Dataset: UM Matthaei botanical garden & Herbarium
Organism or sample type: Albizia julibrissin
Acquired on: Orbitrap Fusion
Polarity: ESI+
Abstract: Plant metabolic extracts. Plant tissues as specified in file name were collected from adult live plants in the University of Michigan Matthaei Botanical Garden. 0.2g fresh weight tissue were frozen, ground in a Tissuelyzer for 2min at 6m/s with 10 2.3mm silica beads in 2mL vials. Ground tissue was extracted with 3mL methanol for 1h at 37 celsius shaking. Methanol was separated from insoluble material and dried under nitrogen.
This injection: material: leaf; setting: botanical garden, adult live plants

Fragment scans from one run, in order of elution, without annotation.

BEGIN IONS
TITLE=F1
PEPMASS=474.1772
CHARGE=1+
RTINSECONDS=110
202.0384 6
220.0493 4
293.0804 3
311.0911 38
329.1018 100
347.1124 48
END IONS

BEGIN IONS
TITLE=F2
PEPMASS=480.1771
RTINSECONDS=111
146.0812 14
168.0631 5
208.0436 3
335.0734 7
335.1064 100
344.0984 4
371.1157 13
462.1582 5
END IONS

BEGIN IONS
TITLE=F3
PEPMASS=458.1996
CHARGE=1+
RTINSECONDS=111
295.1137 34
313.1241 100
331.1347 14
END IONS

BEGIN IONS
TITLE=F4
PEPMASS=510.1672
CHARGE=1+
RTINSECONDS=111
228.0715 100
240.0715 11
245.0505 59
258.0821 12
263.0613 8
275.0609 8
288.0928 7
305.0715 6
365.0925 7
510.1657 7
END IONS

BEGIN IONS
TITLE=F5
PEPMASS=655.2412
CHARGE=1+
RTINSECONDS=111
228.0715 100
240.0715 10
245.0508 43
258.0820 21
275.0602 9
288.0935 21
305.0726 8
330.1031 18
365.0938 18
510.1667 58
END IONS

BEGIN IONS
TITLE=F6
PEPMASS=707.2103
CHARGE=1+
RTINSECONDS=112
245.0506 100
257.0509 5
263.0609 10
275.0611 19
293.0721 4
305.0713 16
335.0820 10
365.0935 95
383.1030 6
425.1136 42
END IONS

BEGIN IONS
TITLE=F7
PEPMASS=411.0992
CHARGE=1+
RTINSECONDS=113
245.0505 100
249.0462 8
257.0504 6
263.0622 14
275.0611 11
279.0401 10
299.1461 8
300.1468 26
318.1582 15
365.0949 6
END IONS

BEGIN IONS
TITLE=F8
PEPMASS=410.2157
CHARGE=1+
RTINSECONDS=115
130.0863 8
263.1240 4
281.1342 10
299.1450 100
317.1556 60
410.2133 21
END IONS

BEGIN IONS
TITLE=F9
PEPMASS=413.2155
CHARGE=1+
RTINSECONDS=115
130.0864 15
131.0902 5
283.1346 6
284.1356 9
300.1479 6
301.1436 54
302.1465 100
319.1540 39
320.1570 67
413.2157 36
END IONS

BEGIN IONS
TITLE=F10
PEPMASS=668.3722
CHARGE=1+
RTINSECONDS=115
299.1449 20
317.1568 12
410.2133 100
END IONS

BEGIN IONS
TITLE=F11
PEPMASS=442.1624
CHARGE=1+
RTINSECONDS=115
84.0814 7
130.0863 34
174.0374 5
285.0893 6
295.0692 5
295.0978 8
311.0685 7
313.0804 100
331.0945 49
331.1232 18
END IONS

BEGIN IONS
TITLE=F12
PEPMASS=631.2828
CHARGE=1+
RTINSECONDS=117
82.9545 5
125.8273 5
177.0549 12
290.1496 7
307.1761 20
368.0794 6
515.4308 6
631.2809 100
END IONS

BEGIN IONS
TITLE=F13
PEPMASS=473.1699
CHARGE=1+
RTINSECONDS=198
144.9814 19
158.9967 43
162.9911 33
177.0071 29
205.0022 47
223.0128 24
265.0225 100
283.0337 30
307.1205 54
337.7461 19
END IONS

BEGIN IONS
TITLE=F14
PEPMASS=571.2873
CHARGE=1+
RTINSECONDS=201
146.0604 4
151.1121 4
169.1219 3
187.1327 22
188.0706 100
205.0971 52
END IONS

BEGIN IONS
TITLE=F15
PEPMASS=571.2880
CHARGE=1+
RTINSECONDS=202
146.0599 3
169.1223 6
187.1328 26
188.0706 100
205.0972 67
END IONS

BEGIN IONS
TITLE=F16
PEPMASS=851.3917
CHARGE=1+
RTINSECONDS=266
147.0440 24
187.1121 4
203.1400 4
260.1396 12
277.1664 9
305.1708 4
539.3552 5
627.3367 10
689.3399 24
851.3919 100
END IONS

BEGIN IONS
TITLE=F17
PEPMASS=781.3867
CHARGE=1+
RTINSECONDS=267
114.1030 13
177.0546 41
290.1485 22
307.1762 29
471.1397 8
483.1378 9
501.2475 9
617.3129 41
619.3320 22
781.3854 100
END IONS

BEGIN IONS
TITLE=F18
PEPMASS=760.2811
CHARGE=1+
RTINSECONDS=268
97.0288 100
124.0392 4
219.1013 19
220.0603 63
238.0705 11
400.1237 23
END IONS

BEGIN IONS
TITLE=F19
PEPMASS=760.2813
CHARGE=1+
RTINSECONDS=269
97.0288 100
106.0292 3
124.0395 4
219.1015 19
220.0604 61
238.0709 10
400.1237 23
END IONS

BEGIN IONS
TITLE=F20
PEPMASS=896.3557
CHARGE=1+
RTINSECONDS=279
153.0546 100
162.0766 13
247.0963 12
294.1184 11
307.0962 19
325.1063 55
339.1220 39
357.1334 87
369.1354 12
434.1806 12
END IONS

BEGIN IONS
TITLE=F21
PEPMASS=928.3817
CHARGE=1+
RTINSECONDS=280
177.0544 18
181.0497 16
189.0908 25
209.0807 74
219.1015 22
329.1383 100
339.1224 34
357.1336 49
371.1487 98
389.1588 81
END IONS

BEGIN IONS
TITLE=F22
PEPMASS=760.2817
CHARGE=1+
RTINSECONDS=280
97.0288 100
124.0394 6
137.0596 8
189.0922 11
219.1015 62
220.0601 64
238.0717 11
254.0652 5
400.1232 26
745.9349 4
END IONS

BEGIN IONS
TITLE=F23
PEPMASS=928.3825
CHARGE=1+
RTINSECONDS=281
137.0599 7
162.0760 100
209.0810 18
219.1013 7
294.1189 20
329.1374 25
339.1219 6
357.1336 11
371.1490 29
389.1583 17
END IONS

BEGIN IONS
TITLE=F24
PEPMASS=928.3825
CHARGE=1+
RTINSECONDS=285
177.0545 14
189.0910 21
209.0807 61
219.1018 15
329.1380 80
339.1227 29
357.1328 44
371.1490 100
375.1401 11
389.1594 67
END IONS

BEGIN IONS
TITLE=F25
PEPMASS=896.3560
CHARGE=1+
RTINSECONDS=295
137.0596 14
151.0389 57
162.0761 21
181.0495 14
191.0702 100
263.0914 22
294.1183 9
355.1184 15
387.1440 66
517.1827 11
END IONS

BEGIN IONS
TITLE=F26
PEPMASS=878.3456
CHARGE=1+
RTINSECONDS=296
97.0289 37
167.0338 54
175.0390 6
177.0547 4
207.0651 100
219.1016 27
275.0910 31
303.0855 7
321.0970 35
339.1069 7
END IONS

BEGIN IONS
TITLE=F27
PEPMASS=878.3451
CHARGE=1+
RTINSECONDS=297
97.0287 35
167.0338 57
175.0385 9
177.0549 20
207.0650 100
219.1010 39
275.0905 24
303.0840 8
321.0965 30
339.1077 8
END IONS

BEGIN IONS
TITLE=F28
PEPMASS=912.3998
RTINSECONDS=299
138.0550 12
162.0760 36
167.0702 100
175.0599 4
193.0859 8
211.0963 19
219.1015 54
284.1139 5
294.1183 16
426.1604 8
END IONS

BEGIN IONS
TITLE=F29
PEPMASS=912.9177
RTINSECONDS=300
138.0549 22
162.0760 73
167.0702 100
193.0860 7
211.0962 16
219.1015 55
276.1079 7
284.1124 11
294.1182 34
426.1597 18
END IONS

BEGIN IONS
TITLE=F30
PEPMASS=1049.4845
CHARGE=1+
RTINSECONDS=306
84.0813 23
129.1023 53
136.0757 71
260.1286 23
318.1438 43
423.1919 44
714.3481 48
829.3763 59
846.4032 100
1049.4856 99
END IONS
